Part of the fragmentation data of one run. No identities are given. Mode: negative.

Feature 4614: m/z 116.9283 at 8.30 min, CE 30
MZ=100.925|INT=999

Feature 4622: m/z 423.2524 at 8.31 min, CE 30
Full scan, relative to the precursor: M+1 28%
MZ=255.232|INT=999

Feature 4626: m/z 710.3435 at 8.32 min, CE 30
MZ=280.237|INT=999;MZ=279.234|INT=881;MZ=193.050|INT=82;MZ=518.303|INT=62;MZ=194.055|INT=42;MZ=448.254|INT=37;MZ=447.247|INT=37

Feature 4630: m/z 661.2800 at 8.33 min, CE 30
MZ=255.234|INT=999;MZ=171.006|INT=933;MZ=152.996|INT=931;MZ=433.244|INT=393;MZ=185.025|INT=143

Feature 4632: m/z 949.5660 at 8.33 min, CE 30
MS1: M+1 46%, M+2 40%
MZ=949.575|INT=999

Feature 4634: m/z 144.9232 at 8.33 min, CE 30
MZ=100.933|INT=999

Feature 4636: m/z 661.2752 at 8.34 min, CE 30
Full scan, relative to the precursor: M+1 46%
MZ=255.233|INT=999;MZ=171.005|INT=401;MZ=227.031|INT=356;MZ=152.996|INT=303

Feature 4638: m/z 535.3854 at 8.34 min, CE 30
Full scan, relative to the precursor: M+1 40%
MZ=505.040|INT=999

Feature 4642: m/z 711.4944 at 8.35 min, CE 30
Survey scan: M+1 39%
MZ=280.235|INT=999;MZ=281.243|INT=778;MZ=279.235|INT=649;MZ=277.216|INT=508;MZ=711.493|INT=267;MZ=283.263|INT=243

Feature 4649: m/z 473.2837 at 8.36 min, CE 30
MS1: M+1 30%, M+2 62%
MZ=473.283|INT=999;MZ=205.160|INT=40

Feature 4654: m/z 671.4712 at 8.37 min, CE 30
MZ=255.233|INT=999;MZ=152.996|INT=441;MZ=625.570|INT=399;MZ=279.232|INT=384;MZ=391.224|INT=287;MZ=409.234|INT=244

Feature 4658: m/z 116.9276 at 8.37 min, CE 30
MZ=100.926|INT=999

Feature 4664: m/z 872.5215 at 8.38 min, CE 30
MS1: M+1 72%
MZ=130.944|INT=999;MZ=100.932|INT=355;MZ=362.692|INT=147;MZ=846.766|INT=95

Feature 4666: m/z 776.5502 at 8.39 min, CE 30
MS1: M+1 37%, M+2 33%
MZ=740.569|INT=999;MZ=213.528|INT=236

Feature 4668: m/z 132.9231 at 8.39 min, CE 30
MZ=100.933|INT=999

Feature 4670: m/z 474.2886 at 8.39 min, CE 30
MZ=474.286|INT=999

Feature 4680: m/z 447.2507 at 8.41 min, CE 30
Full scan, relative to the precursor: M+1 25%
MZ=279.234|INT=999

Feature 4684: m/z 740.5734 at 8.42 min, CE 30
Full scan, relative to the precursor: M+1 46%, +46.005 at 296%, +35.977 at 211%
MZ=560.505|INT=999;MZ=240.843|INT=542

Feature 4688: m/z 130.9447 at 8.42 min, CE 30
MZ=100.933|INT=999

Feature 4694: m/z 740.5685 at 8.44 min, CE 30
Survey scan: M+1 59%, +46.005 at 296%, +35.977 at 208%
MZ=560.508|INT=999

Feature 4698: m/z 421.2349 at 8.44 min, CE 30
MZ=185.023|INT=999;MZ=110.985|INT=321

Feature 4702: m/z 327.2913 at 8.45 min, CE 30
MZ=281.285|INT=999;MZ=327.292|INT=177

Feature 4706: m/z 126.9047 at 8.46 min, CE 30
MZ=126.906|INT=999

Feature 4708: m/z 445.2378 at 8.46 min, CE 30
MZ=277.218|INT=999

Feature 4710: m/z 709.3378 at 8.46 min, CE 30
MZ=279.233|INT=999;MZ=447.252|INT=41;MZ=193.051|INT=33;MZ=349.275|INT=24

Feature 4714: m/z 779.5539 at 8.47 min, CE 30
MZ=741.568|INT=999

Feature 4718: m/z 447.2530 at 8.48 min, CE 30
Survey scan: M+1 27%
MZ=279.233|INT=999

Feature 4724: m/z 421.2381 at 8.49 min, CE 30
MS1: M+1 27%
MZ=185.023|INT=999

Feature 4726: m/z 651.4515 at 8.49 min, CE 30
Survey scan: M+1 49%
MZ=320.141|INT=999

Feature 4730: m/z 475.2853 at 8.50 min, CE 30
MZ=307.263|INT=999

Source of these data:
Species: Ipomoea batatas
Instrument: Shimadzu LCMS-9030
Material: leaves
Strain: Atacama
Method: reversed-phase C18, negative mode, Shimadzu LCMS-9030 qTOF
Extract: 80% methanol
Sample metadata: number: 4; chromatography: Reversed phase; Shim pack Velox C18 (100 x 2.1 mm, 2.7 um)
Study: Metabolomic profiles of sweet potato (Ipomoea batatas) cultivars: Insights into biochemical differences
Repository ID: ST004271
